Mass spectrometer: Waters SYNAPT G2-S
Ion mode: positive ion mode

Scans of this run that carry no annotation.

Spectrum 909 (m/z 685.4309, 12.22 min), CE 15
```
1. 178.9724 ... 28
2. 216.9276 ... 16
3. 291.1342 ... 14
4. 342.0163 ... 22
5. 366.8701 ... 14
6. 386.1443 ... 14
7. 435.8319 ... 20
8. 524.1665 ... 23
9. 533.3320 ... 16
10. 590.9177 ... 14
11. 601.4790 ... 18
12. 633.1439 ... 21
13. 654.7723 ... 23
14. 685.4242 ... 100
```

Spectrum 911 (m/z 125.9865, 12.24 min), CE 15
```
1. 100.6541 ... 87
2. 100.8256 ... 50
3. 101.7165 ... 64
4. 103.4579 ... 90
5. 105.0037 ... 74
6. 105.9504 ... 47
7. 111.4724 ... 84
8. 112.5039 ... 70
9. 112.8171 ... 86
10. 114.0633 ... 57
11. 114.4159 ... 87
12. 122.4555 ... 100
13. 124.3614 ... 70
```

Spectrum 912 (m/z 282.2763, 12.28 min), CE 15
```
1. 134.0968 ... 73
2. 155.8605 ... 100
3. 184.1156 ... 73
4. 223.1431 ... 29
```

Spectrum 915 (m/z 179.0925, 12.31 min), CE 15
```
1. 100.0586 ... 78
2. 109.8973 ... 91
3. 114.8644 ... 65
4. 118.1135 ... 47
5. 120.0538 ... 87
6. 133.8648 ... 55
7. 134.8719 ... 69
8. 138.0662 ... 100
9. 139.0241 ... 76
10. 146.9001 ... 53
11. 150.9650 ... 70
12. 153.9875 ... 49
13. 170.9756 ... 59
14. 175.9058 ... 48
```

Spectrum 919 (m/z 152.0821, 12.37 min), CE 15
```
1. 108.4759 ... 100
2. 135.6395 ... 77
3. 141.0549 ... 29
```

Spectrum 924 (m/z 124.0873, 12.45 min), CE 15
```
1. 124.0885 ... 100
```

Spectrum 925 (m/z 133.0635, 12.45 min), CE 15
```
1. 110.3676 ... 100
```

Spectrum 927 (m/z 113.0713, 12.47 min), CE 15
```
1. 100.4430 ... 38
2. 101.3235 ... 64
3. 102.4227 ... 100
4. 106.1146 ... 53
5. 107.9519 ... 36
6. 108.3814 ... 34
7. 109.7982 ... 57
8. 110.8751 ... 47
```

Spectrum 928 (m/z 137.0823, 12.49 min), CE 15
```
1. 108.8673 ... 72
2. 122.0182 ... 100
```

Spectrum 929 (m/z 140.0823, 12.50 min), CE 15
```
1. 122.0713 ... 100
2. 140.0838 ... 90
```

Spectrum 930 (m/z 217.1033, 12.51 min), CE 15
```
1. 115.9506 ... 45
2. 137.0801 ... 55
3. 150.0911 ... 94
4. 153.0224 ... 100
5. 162.0783 ... 64
6. 173.0736 ... 79
7. 175.1227 ... 97
8. 179.0886 ... 70
9. 179.1409 ... 97
10. 192.9222 ... 42
```

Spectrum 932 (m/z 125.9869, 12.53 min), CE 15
```
1. 100.0586 ... 86
2. 101.1102 ... 68
3. 107.9188 ... 50
4. 110.1220 ... 50
5. 111.9510 ... 68
6. 114.8486 ... 100
7. 121.8951 ... 57
8. 124.0293 ... 61
```

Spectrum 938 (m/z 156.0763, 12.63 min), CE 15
```
1. 120.5601 ... 100
2. 156.0756 ... 95
```

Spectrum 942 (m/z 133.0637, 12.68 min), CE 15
```
1. 108.0562 ... 40
2. 109.0113 ... 58
3. 124.5488 ... 100
4. 133.0658 ... 53
```

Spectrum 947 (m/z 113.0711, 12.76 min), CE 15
```
1. 100.8817 ... 32
2. 100.8867 ... 51
3. 100.9986 ... 100
4. 104.1294 ... 32
5. 108.9827 ... 45
```

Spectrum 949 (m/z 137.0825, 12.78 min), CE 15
```
1. 104.9304 ... 76
2. 106.1428 ... 86
3. 112.1042 ... 94
4. 116.1140 ... 44
5. 117.0673 ... 53
6. 118.8474 ... 44
7. 120.0826 ... 100
8. 125.0973 ... 94
9. 128.9484 ... 77
10. 132.0945 ... 94
11. 133.8206 ... 77
```

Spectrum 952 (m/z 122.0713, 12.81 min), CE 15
```
1. 101.2951 ... 61
2. 103.0627 ... 61
3. 108.4592 ... 87
4. 109.3922 ... 87
5. 109.7774 ... 55
6. 110.2134 ... 77
7. 111.6198 ... 61
8. 114.5492 ... 90
9. 115.5142 ... 100
10. 116.2926 ... 81
11. 116.5665 ... 93
12. 117.5419 ... 58
13. 119.5157 ... 58
14. 119.7948 ... 100
```

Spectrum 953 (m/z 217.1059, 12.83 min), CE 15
```
1. 107.0515 ... 100
2. 109.1008 ... 26
3. 116.0565 ... 39
4. 134.0736 ... 39
5. 147.0768 ... 25
6. 149.0620 ... 51
7. 150.0844 ... 25
8. 171.8253 ... 32
9. 177.0891 ... 25
10. 181.1234 ... 33
11. 187.0215 ... 35
12. 188.1408 ... 40
13. 192.1733 ... 28
14. 214.9745 ... 39
```

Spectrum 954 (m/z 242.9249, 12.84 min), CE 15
```
1. 114.9586 ... 100
2. 121.0305 ... 81
3. 158.0859 ... 97
4. 199.0999 ... 89
5. 201.0779 ... 42
```

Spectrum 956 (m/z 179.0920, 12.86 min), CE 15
```
1. 103.9819 ... 41
2. 104.0079 ... 79
3. 108.0654 ... 42
4. 120.0802 ... 100
5. 121.9476 ... 53
6. 122.8340 ... 93
7. 125.9629 ... 48
8. 136.0611 ... 43
9. 136.1092 ... 41
10. 137.0788 ... 50
11. 141.1292 ... 76
12. 144.9111 ... 43
13. 159.0569 ... 69
14. 164.0404 ... 53
```

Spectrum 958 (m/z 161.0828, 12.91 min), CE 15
```
1. 105.0356 ... 72
2. 112.9916 ... 77
3. 120.0538 ... 92
4. 121.0617 ... 85
5. 122.0713 ... 97
6. 123.0561 ... 100
7. 148.1111 ... 82
```

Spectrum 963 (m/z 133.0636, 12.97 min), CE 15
```
1. 118.0399 ... 100
```

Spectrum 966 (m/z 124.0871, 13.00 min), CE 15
```
1. 108.0290 ... 100
2. 109.0832 ... 84
3. 124.0862 ... 78
```

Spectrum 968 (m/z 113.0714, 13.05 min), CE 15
```
1. 102.3783 ... 100
2. 113.0726 ... 67
```

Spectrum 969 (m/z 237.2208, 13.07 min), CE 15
```
1. 112.0829 ... 40
2. 125.0960 ... 27
3. 136.0852 ... 100
4. 137.0916 ... 51
5. 159.0614 ... 27
6. 196.1871 ... 49
7. 200.9790 ... 33
8. 209.1170 ... 25
9. 237.2187 ... 25
```

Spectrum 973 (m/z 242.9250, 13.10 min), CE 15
```
1. 115.9379 ... 76
2. 122.8500 ... 86
3. 131.1073 ... 84
4. 137.0710 ... 70
5. 139.0871 ... 76
6. 158.0733 ... 84
7. 159.8765 ... 86
8. 164.0622 ... 89
9. 174.8898 ... 68
10. 179.8788 ... 78
11. 185.9155 ... 89
12. 213.1008 ... 73
13. 222.9702 ... 100
14. 233.2032 ... 70
```

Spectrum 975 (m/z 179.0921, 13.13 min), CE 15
```
1. 117.9889 ... 41
2. 126.9858 ... 65
3. 132.8339 ... 44
4. 134.0581 ... 65
5. 136.0190 ... 39
6. 137.0823 ... 51
7. 138.0833 ... 35
8. 150.8176 ... 44
9. 153.8845 ... 44
10. 161.8822 ... 53
11. 164.1549 ... 81
12. 165.0466 ... 100
13. 172.1865 ... 37
14. 173.8650 ... 53
```

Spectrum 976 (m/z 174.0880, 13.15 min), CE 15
```
1. 107.0646 ... 36
2. 116.0513 ... 71
3. 130.0293 ... 42
4. 133.0659 ... 100
```

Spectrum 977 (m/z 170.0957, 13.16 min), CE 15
```
1. 159.0658 ... 100
```

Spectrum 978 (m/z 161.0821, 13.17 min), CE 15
```
1. 100.1367 ... 29
2. 121.0616 ... 29
3. 123.0545 ... 34
4. 129.8782 ... 100
```
